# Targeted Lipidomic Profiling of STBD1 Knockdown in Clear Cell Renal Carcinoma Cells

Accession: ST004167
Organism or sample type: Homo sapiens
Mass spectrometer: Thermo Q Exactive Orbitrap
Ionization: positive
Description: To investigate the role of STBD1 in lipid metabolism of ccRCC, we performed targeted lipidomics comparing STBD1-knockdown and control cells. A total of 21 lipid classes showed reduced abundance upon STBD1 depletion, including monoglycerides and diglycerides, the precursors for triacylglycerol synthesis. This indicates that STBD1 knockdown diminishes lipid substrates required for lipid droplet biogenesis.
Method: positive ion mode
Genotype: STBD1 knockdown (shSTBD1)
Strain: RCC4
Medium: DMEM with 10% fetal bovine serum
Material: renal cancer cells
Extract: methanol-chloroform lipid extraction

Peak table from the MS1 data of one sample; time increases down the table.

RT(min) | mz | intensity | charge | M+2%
12.05 | 850.6725 | 2.4e4 | - | -
12.07 | 602.5880 | 3.7e5 | 1 | -
12.07 | 620.5985 | 3.2e5 | 1 | -
12.07 | 982.7176 | 1.8e5 | 1 | -
12.07 | 960.7361 | 1.8e5 | 1 | -
12.07 | 905.6701 | 1.0e5 | 1 | -
12.07 | 658.5536 | 6.6e4 | - | -
12.07 | 812.6698 | 5.5e4 | - | -
12.07 | 809.6231 | 3.6e4 | - | -
12.07 | 627.5335 | 3.3e4 | - | -
12.07 | 973.6580 | 3.2e4 | - | -
12.10 | 822.5974 | 1.0e5 | 1 | -
12.10 | 826.6331 | 9.0e4 | 1 | 22
12.13 | 789.6859 | 4.1e5 | 1 | 14
12.13 | 779.5116 | 1.5e5 | 1 | 21
12.13 | 675.5332 | 8.2e4 | - | -
12.13 | 767.6034 | 7.6e4 | - | -
12.13 | 537.6090 | 7.5e4 | - | -
12.13 | 703.5845 | 4.8e4 | - | -
12.13 | 559.5930 | 3.5e4 | - | -
12.15 | 742.6834 | 4.0e4 | - | -
12.15 | 703.7196 | 3.1e4 | - | -
12.18 | 669.5440 | 5.1e5 | 1 | 10
12.18 | 605.5125 | 1.5e5 | 1 | -
12.18 | 685.5182 | 1.2e5 | 1 | -
12.18 | 664.5885 | 9.3e4 | 1 | -
12.18 | 827.7028 | 8.5e4 | - | -
12.18 | 563.6249 | 5.1e4 | - | -
12.18 | 621.4873 | 3.0e4 | - | -
12.21 | 1199.8141 | 5.2e4 | 1 | -
12.21 | 651.6775 | 4.4e4 | - | -
12.21 | 784.6223 | 3.9e4 | - | -
12.24 | 631.5284 | 2.6e5 | 1 | 11
12.24 | 1184.8028 | 8.1e4 | - | -
12.24 | 1162.8209 | 7.0e4 | - | -
12.24 | 647.5024 | 6.9e4 | - | -
12.24 | 1177.8324 | 4.8e4 | 1 | -
12.24 | 653.5490 | 3.4e4 | - | -
12.24 | 860.6389 | 3.1e4 | 1 | -
12.26 | 657.5441 | 1.3e5 | - | -
12.26 | 649.6981 | 1.0e5 | 1 | -
12.26 | 894.6954 | 5.6e4 | 1 | 23
12.26 | 694.6122 | 5.1e4 | - | -
12.26 | 876.6859 | 3.6e4 | 1 | -
12.26 | 810.6375 | 3.1e4 | - | -
12.26 | 917.6672 | 2.6e4 | - | -
12.29 | 644.5961 | 3.1e5 | 1 | -
12.29 | 801.6868 | 2.4e5 | 1 | 15
12.29 | 622.6142 | 2.3e5 | 1 | -
12.29 | 668.6558 | 2.3e5 | 1 | -
12.29 | 823.6690 | 7.8e4 | 1 | -
12.29 | 707.4928 | 3.3e4 | - | -
12.29 | 628.5000 | 2.8e4 | - | -
12.32 | 850.6543 | 4.1e5 | 1 | 20
12.32 | 618.5803 | 3.3e5 | 1 | -
12.32 | 632.6346 | 3.3e5 | 1 | -
12.32 | 596.5983 | 3.1e5 | 1 | -
12.32 | 1118.7939 | 2.9e5 | 1 | 29
12.32 | 677.5478 | 2.4e5 | 1 | -
12.32 | 1226.7742 | 1.1e5 | 1 | -
12.32 | 902.6670 | 1.0e5 | 1 | -
12.32 | 1216.7458 | 1.0e5 | 1 | 53
12.32 | 856.6797 | 8.6e4 | 1 | -
12.32 | 830.6653 | 7.9e4 | 1 | -
12.32 | 655.5665 | 7.4e4 | - | -
12.32 | 974.7512 | 6.8e4 | 1 | -
12.32 | 935.7071 | 6.1e4 | - | -
12.32 | 892.6383 | 5.5e4 | - | -
12.32 | 693.5234 | 5.1e4 | - | -
12.32 | 672.5937 | 3.6e4 | - | -
12.32 | 731.7154 | 3.0e4 | - | -
12.35 | 824.6385 | 2.6e5 | 1 | -
12.35 | 800.6539 | 1.6e5 | 1 | -
12.35 | 683.6817 | 1.5e5 | - | -
12.35 | 473.2653 | 7.3e4 | 1 | -
12.35 | 593.5984 | 5.2e4 | - | -
12.35 | 745.5964 | 5.1e4 | - | -
12.35 | 350.2667 | 4.8e4 | - | -
12.35 | 822.6359 | 4.5e4 | - | -
12.35 | 358.3681 | 2.4e4 | - | -
12.38 | 624.6296 | 5.6e5 | 1 | 8
12.38 | 688.6219 | 1.7e5 | 1 | -
12.38 | 876.6491 | 8.2e4 | 1 | 23
12.38 | 666.6399 | 7.3e4 | - | -
12.38 | 866.6237 | 4.1e4 | - | -
12.38 | 740.6422 | 2.5e4 | - | -
12.40 | 873.2684 | 2.3e5 | 1 | 83
12.40 | 648.6295 | 1.9e5 | 1 | -
12.40 | 670.6116 | 1.6e5 | 1 | 11
12.40 | 731.7509 | 3.9e4 | - | -
12.43 | 616.6035 | 3.4e5 | 1 | -
12.43 | 634.6142 | 3.2e5 | 1 | -
12.43 | 635.6818 | 1.1e5 | 1 | -
12.43 | 850.6315 | 7.2e4 | - | -
12.43 | 901.6687 | 5.0e4 | - | -
12.43 | 672.5696 | 4.7e4 | - | -
12.43 | 239.2249 | 3.4e4 | - | -
12.43 | 860.6963 | 2.7e4 | - | -
12.43 | 261.1310 | 2.6e4 | - | -
12.46 | 846.6786 | 6.2e5 | 1 | 16
12.46 | 824.6992 | 1.9e5 | 1 | -
12.46 | 806.6873 | 1.0e5 | 1 | -
12.46 | 779.5112 | 8.6e4 | - | -
12.46 | 216.9228 | 7.2e4 | - | -
12.46 | 430.9141 | 4.7e4 | - | -
12.48 | 695.5610 | 9.6e4 | 1 | -
12.48 | 608.5986 | 8.0e4 | - | -
12.48 | 651.5335 | 6.2e4 | - | -
12.48 | 638.5859 | 5.0e4 | - | -
12.51 | 630.5806 | 2.2e5 | 1 | -
12.51 | 669.5439 | 1.7e5 | 1 | -
12.51 | 590.5882 | 8.6e4 | - | -
12.51 | 944.7125 | 4.5e4 | 1 | -
12.54 | 798.6830 | 7.0e5 | 1 | 14
12.54 | 852.6902 | 3.7e5 | 1 | 17
12.54 | 780.6720 | 3.2e5 | 1 | 16
12.54 | 830.7095 | 2.4e5 | 1 | -
12.54 | 1000.7677 | 1.5e5 | 1 | -
12.54 | 1022.7492 | 1.4e5 | 1 | 26
12.54 | 802.5711 | 1.0e5 | 1 | -
12.54 | 836.6401 | 9.0e4 | - | -
12.54 | 668.6558 | 8.2e4 | - | -
12.54 | 639.5930 | 8.2e4 | - | -
12.54 | 636.6299 | 5.3e4 | - | -
12.54 | 732.5908 | 4.5e4 | 1 | -
12.54 | 870.5585 | 2.9e4 | - | -
12.54 | 771.6106 | 2.5e4 | - | -
12.57 | 758.6068 | 5.8e5 | 1 | -
12.57 | 780.5891 | 1.5e5 | 1 | -
12.57 | 682.6128 | 8.9e4 | 1 | -
12.57 | 660.6309 | 2.8e4 | - | -
12.59 | 956.7411 | 7.1e5 | 1 | 20
12.59 | 632.6349 | 5.6e5 | 1 | 9
12.59 | 802.6688 | 4.8e5 | 1 | 15
12.59 | 406.3294 | 2.8e5 | - | -
12.59 | 1064.7213 | 2.7e5 | 1 | -
12.59 | 650.6455 | 2.7e5 | 1 | -
12.59 | 776.6535 | 2.5e5 | 1 | 15
12.59 | 721.5724 | 2.0e5 | 1 | -
12.59 | 1012.7080 | 1.4e5 | - | -
12.59 | 437.1940 | 1.1e5 | 1 | -
12.59 | 824.6496 | 8.4e4 | 1 | -
12.59 | 813.6856 | 6.4e4 | - | -
12.59 | 798.6372 | 6.0e4 | 1 | -
12.59 | 1081.7107 | 5.7e4 | - | -
12.59 | 716.6193 | 5.7e4 | - | -
12.59 | 737.5481 | 4.5e4 | - | -
12.59 | 918.6943 | 3.9e4 | 1 | -
12.62 | 656.5962 | 2.8e5 | 1 | -
12.62 | 1054.6923 | 1.8e5 | 1 | 52
12.62 | 508.5460 | 1.1e5 | - | -
12.62 | 705.6020 | 9.7e4 | 1 | -
12.62 | 634.6143 | 9.7e4 | - | -
12.62 | 828.6848 | 9.5e4 | - | -
12.62 | 1132.7093 | 5.7e4 | - | -
12.62 | 1058.7031 | 5.5e4 | - | -
12.62 | 878.7017 | 4.0e4 | 1 | -
12.65 | 603.5332 | 5.8e5 | 1 | -
12.65 | 663.7135 | 2.2e5 | 1 | -
12.65 | 537.5237 | 5.3e4 | - | -
12.65 | 900.6695 | 3.7e4 | - | -
12.68 | 720.7348 | 2.5e5 | 1 | -
12.68 | 619.6127 | 2.4e5 | - | -
12.68 | 1160.8023 | 2.4e5 | 1 | -
12.68 | 1174.0564 | 1.3e5 | 1 | 38
12.68 | 706.7189 | 9.7e4 | - | -
12.68 | 641.5942 | 8.9e4 | 1 | -
12.68 | 294.9519 | 8.0e4 | - | -
12.68 | 621.6661 | 4.8e4 | 1 | -
12.68 | 576.4186 | 3.5e4 | - | -
12.68 | 385.3498 | 2.4e4 | - | -
12.70 | 1216.0674 | 6.3e5 | 1 | 34
12.70 | 679.5633 | 3.3e5 | 1 | -
12.70 | 687.5147 | 3.0e5 | 1 | -
12.70 | 1138.8201 | 2.8e5 | 1 | -
12.70 | 579.5364 | 1.8e5 | - | -
12.70 | 288.9220 | 1.7e5 | - | -
12.70 | 653.5486 | 1.3e5 | 1 | -
12.70 | 1200.0721 | 9.3e4 | 1 | 39
12.70 | 413.2665 | 8.6e4 | 1 | -
12.70 | 677.4863 | 8.5e4 | 1 | -
12.70 | 657.5806 | 8.1e4 | - | -
12.70 | 652.6610 | 8.0e4 | - | -
12.70 | 646.6107 | 5.5e4 | 1 | -
12.70 | 362.9264 | 5.5e4 | - | -
12.70 | 749.4862 | 5.2e4 | - | -
12.70 | 689.6448 | 5.0e4 | - | -
12.70 | 734.6062 | 4.8e4 | - | -
12.70 | 750.4083 | 4.6e4 | - | -
12.70 | 220.9345 | 4.2e4 | - | -
12.70 | 352.8976 | 3.9e4 | - | -
12.70 | 665.4614 | 3.5e4 | - | -
12.70 | 314.2774 | 3.5e4 | - | -
12.70 | 722.5287 | 3.0e4 | - | -
12.70 | 803.7026 | 3.0e4 | - | -
12.70 | 414.8683 | 2.6e4 | - | -
12.70 | 647.5194 | 2.6e4 | - | -
12.70 | 492.8848 | 2.5e4 | - | -
12.70 | 806.6034 | 2.4e4 | - | -
12.70 | 372.3475 | 2.4e4 | - | -
12.73 | 874.6545 | 5.0e5 | 1 | 25
12.73 | 635.5019 | 4.1e5 | 1 | 11
12.73 | 760.6221 | 3.7e5 | 1 | 11
12.73 | 226.9515 | 2.0e5 | - | -
12.73 | 896.6376 | 1.8e5 | 1 | 27
12.73 | 841.7171 | 1.7e5 | 1 | -
12.73 | 614.5728 | 1.1e5 | - | -
12.73 | 784.6220 | 1.0e5 | 1 | -
12.73 | 782.6044 | 9.8e4 | 1 | -
12.73 | 918.6187 | 9.1e4 | 1 | -
12.73 | 629.5489 | 8.1e4 | 1 | -
12.73 | 703.6272 | 6.7e4 | - | -
12.73 | 804.5858 | 5.6e4 | 1 | -
12.73 | 871.8825 | 4.9e4 | 1 | -
12.73 | 278.8933 | 4.3e4 | - | -
12.73 | 420.8854 | 3.9e4 | - | -
12.73 | 218.9198 | 3.6e4 | - | -
12.73 | 424.8971 | 3.4e4 | - | -
12.73 | 704.5060 | 3.2e4 | - | -
12.73 | 367.3208 | 2.9e4 | - | -
12.73 | 253.1798 | 2.5e4 | - | -
12.73 | 342.3089 | 2.4e4 | - | -
12.75 | 1242.0830 | 2.3e5 | 1 | 34
12.75 | 721.5969 | 9.7e4 | 1 | -
12.75 | 829.6862 | 5.5e4 | - | -
12.75 | 356.9097 | 2.5e4 | - | -
12.78 | 671.5592 | 6.9e5 | 1 | 11
12.78 | 713.5313 | 9.8e4 | 1 | -
12.78 | 666.6042 | 8.3e4 | 1 | -
12.78 | 850.6707 | 6.4e4 | - | -
12.78 | 436.4449 | 4.9e4 | 2 | -
12.78 | 946.7264 | 2.9e4 | - | -
12.81 | 844.6806 | 4.9e5 | 1 | -
12.81 | 661.5175 | 4.8e5 | 1 | 12
12.81 | 838.6865 | 3.9e5 | 1 | 7
12.81 | 848.6941 | 2.0e5 | 1 | -
12.81 | 658.6117 | 1.9e5 | - | -
12.81 | 1268.0993 | 1.8e5 | 1 | 41
12.81 | 640.5879 | 1.7e5 | - | -
12.81 | 636.6300 | 1.3e5 | - | -
12.81 | 905.6709 | 1.3e5 | 1 | 20
12.81 | 892.6776 | 1.3e5 | 1 | -
12.81 | 818.6641 | 1.0e5 | 1 | -
12.81 | 866.6621 | 9.7e4 | 1 | -
12.81 | 339.2897 | 8.2e4 | - | -
12.81 | 895.6426 | 6.4e4 | - | -
12.81 | 605.5525 | 4.7e4 | - | -
12.81 | 703.5027 | 4.5e4 | - | -
12.81 | 973.6590 | 4.0e4 | 1 | -
12.81 | 963.6298 | 3.1e4 | 1 | -
12.81 | 1041.6450 | 2.7e4 | - | -
12.81 | 922.6602 | 2.5e4 | - | -
12.84 | 772.2747 | 7.9e4 | 1 | -
12.84 | 920.7100 | 7.8e4 | - | -
12.84 | 826.7152 | 7.0e4 | - | -
12.84 | 688.5395 | 3.0e4 | - | -
12.84 | 853.6542 | 2.4e4 | - | -
12.86 | 617.5991 | 6.4e4 | - | -
12.89 | 822.6779 | 5.7e5 | 1 | 16
12.89 | 800.6984 | 2.1e5 | 1 | -
12.89 | 655.6873 | 1.2e5 | 1 | -
12.92 | 786.6373 | 4.1e4 | 1 | -
12.94 | 976.7667 | 5.9e5 | 1 | 21
12.94 | 998.7483 | 5.4e5 | 1 | 21
12.94 | 652.6607 | 1.8e5 | 1 | -
12.94 | 612.6083 | 1.2e5 | - | -
12.94 | 738.5987 | 1.1e5 | - | -
12.94 | 811.7862 | 9.0e4 | - | -
12.94 | 647.6458 | 7.7e4 | - | -
12.94 | 658.6487 | 7.7e4 | - | -
12.94 | 960.6649 | 3.1e4 | - | -
12.97 | 692.6667 | 7.2e5 | 1 | 12
12.97 | 749.7498 | 5.7e5 | 1 | 15
12.97 | 838.7168 | 5.6e5 | 1 | -
12.97 | 735.7342 | 4.6e5 | 1 | -
12.97 | 706.6824 | 4.0e5 | 1 | -
12.97 | 820.7030 | 2.4e5 | 1 | -
12.97 | 721.7184 | 1.7e5 | - | -
12.97 | 654.6158 | 1.6e5 | 1 | -
12.97 | 679.5847 | 1.5e5 | - | -
12.97 | 705.6008 | 1.3e5 | 1 | -
12.97 | 728.5694 | 9.4e4 | - | -
12.97 | 773.6555 | 8.4e4 | - | -
12.97 | 613.6109 | 8.4e4 | - | -
12.97 | 730.5698 | 6.4e4 | - | -
12.97 | 719.7409 | 5.5e4 | - | -
12.97 | 502.3749 | 3.5e4 | - | -
12.97 | 699.6866 | 3.3e4 | - | -
13.00 | 1292.2185 | 6.7e5 | 1 | -
13.00 | 607.6231 | 1.5e5 | - | -
13.00 | 872.6112 | 8.8e4 | - | -
13.00 | 628.6006 | 7.5e4 | - | -
13.00 | 280.2352 | 4.6e4 | - | -
13.00 | 940.6000 | 4.5e4 | - | -
13.00 | 921.7136 | 4.0e4 | - | -
13.00 | 707.4916 | 3.4e4 | - | -
13.00 | 344.2280 | 2.6e4 | - | -
13.00 | 555.5909 | 2.6e4 | - | -
13.00 | 352.2462 | 2.5e4 | - | -
13.03 | 666.6511 | 5.3e5 | 1 | -
13.03 | 1482.3029 | 4.9e5 | 1 | 48
13.03 | 680.6666 | 3.7e5 | - | -
13.03 | 1267.2065 | 3.0e5 | - | -
13.03 | 896.7109 | 2.2e5 | 1 | 22
13.03 | 834.7630 | 2.0e5 | - | -
13.03 | 709.7185 | 1.8e5 | 1 | -
13.03 | 723.7343 | 1.8e5 | 1 | -
13.03 | 636.6293 | 1.7e5 | 1 | -
13.03 | 660.5696 | 1.7e5 | 1 | -
13.03 | 745.7661 | 1.3e5 | - | -
13.03 | 264.2681 | 1.1e5 | - | -
13.03 | 290.2689 | 1.0e5 | - | -
13.03 | 502.3163 | 9.4e4 | - | -
13.03 | 586.5927 | 8.1e4 | - | -
13.03 | 894.6922 | 6.7e4 | - | -
13.03 | 208.9171 | 5.6e4 | - | -
13.03 | 459.2490 | 5.3e4 | - | -
13.03 | 428.3848 | 5.2e4 | - | -
13.03 | 791.5681 | 5.1e4 | - | -
13.03 | 372.3473 | 5.1e4 | - | -
13.03 | 488.3009 | 4.2e4 | - | -
13.03 | 687.6285 | 4.1e4 | - | -
13.03 | 773.6245 | 3.9e4 | - | -
13.03 | 262.2528 | 3.5e4 | - | -
13.03 | 261.2212 | 3.5e4 | - | -
13.03 | 733.5567 | 3.2e4 | - | -
13.03 | 239.2003 | 3.1e4 | - | -
13.03 | 255.1589 | 3.0e4 | - | -
13.03 | 733.7518 | 2.9e4 | - | -
13.03 | 221.1535 | 2.7e4 | - | -
13.03 | 254.2476 | 2.7e4 | - | -
13.03 | 214.2528 | 2.6e4 | - | -
13.03 | 290.2114 | 2.4e4 | - | -
13.03 | 513.4196 | 2.4e4 | - | -
13.05 | 856.7357 | 6.4e5 | - | -
13.05 | 902.6672 | 4.5e5 | 1 | 15
13.05 | 913.8183 | 2.9e5 | 1 | -
13.05 | 892.6382 | 2.3e5 | 1 | 41
13.05 | 614.6239 | 2.0e5 | 1 | -
13.05 | 899.8029 | 1.9e5 | 1 | -
13.05 | 679.7195 | 1.1e5 | 1 | -
13.05 | 746.7678 | 1.1e5 | - | -
13.05 | 208.6662 | 9.7e4 | - | -
13.05 | 833.6764 | 8.0e4 | - | -
13.05 | 1038.6430 | 6.3e4 | 1 | -
13.05 | 239.1487 | 6.3e4 | - | -
13.05 | 865.6090 | 5.8e4 | - | -
13.05 | 857.5629 | 5.7e4 | - | -
13.05 | 811.7353 | 5.2e4 | - | -
13.05 | 302.3053 | 5.1e4 | - | -
13.05 | 460.2697 | 5.1e4 | - | -
13.05 | 665.6918 | 5.0e4 | - | -
13.05 | 708.5124 | 4.9e4 | - | -
13.05 | 209.1536 | 4.8e4 | - | -
13.05 | 803.7823 | 4.1e4 | - | -
13.05 | 392.2877 | 4.1e4 | - | -
13.05 | 258.2791 | 4.0e4 | - | -
13.05 | 267.2317 | 3.9e4 | - | -
13.05 | 251.1641 | 3.6e4 | - | -
13.05 | 208.7917 | 3.5e4 | - | -
13.05 | 536.1661 | 3.0e4 | - | -
13.05 | 854.7005 | 3.0e4 | - | -
13.05 | 262.1801 | 2.9e4 | - | -
13.05 | 429.4052 | 2.8e4 | - | -
13.05 | 512.5044 | 2.7e4 | - | -
13.05 | 291.1949 | 2.6e4 | - | -
13.05 | 222.1487 | 2.6e4 | - | -
13.05 | 471.4526 | 2.5e4 | - | -
13.05 | 432.2386 | 2.4e4 | - | -
13.08 | 824.6145 | 2.1e5 | 1 | -
13.08 | 696.6271 | 2.0e5 | 1 | -
13.08 | 674.6449 | 1.5e5 | 1 | -
13.08 | 656.6341 | 1.4e5 | 1 | -
13.08 | 661.6140 | 7.4e4 | 1 | -
13.08 | 263.2368 | 4.1e4 | - | -
13.08 | 297.2059 | 3.4e4 | - | -
13.08 | 443.4211 | 2.9e4 | - | -
13.08 | 208.1332 | 2.8e4 | - | -
13.08 | 380.3369 | 2.5e4 | - | -
13.10 | 846.5953 | 9.2e4 | 1 | -
13.10 | 988.7670 | 7.8e4 | 1 | -
13.10 | 914.5828 | 4.3e4 | - | -
13.10 | 878.6631 | 3.4e4 | - | -
13.13 | 843.7329 | 3.5e4 | - | -
13.16 | 686.5850 | 2.0e5 | 1 | -
13.16 | 807.5426 | 7.3e4 | - | -
13.16 | 808.5459 | 6.2e4 | 1 | -
13.19 | 591.5324 | 4.4e4 | - | -
13.19 | 414.8682 | 3.6e4 | - | -
13.19 | 655.5643 | 3.2e4 | - | -
13.21 | 817.7169 | 4.9e5 | 1 | 14
13.21 | 947.2867 | 4.6e5 | 1 | 82
13.21 | 288.9220 | 2.0e5 | - | -
13.21 | 621.7027 | 1.3e5 | - | -
13.21 | 908.1656 | 8.0e4 | - | -
13.21 | 840.7029 | 5.6e4 | - | -
13.21 | 220.9345 | 5.2e4 | - | -
13.21 | 920.2758 | 4.2e4 | - | -
13.21 | 907.6867 | 3.8e4 | 1 | -
13.21 | 226.5615 | 2.8e4 | - | -
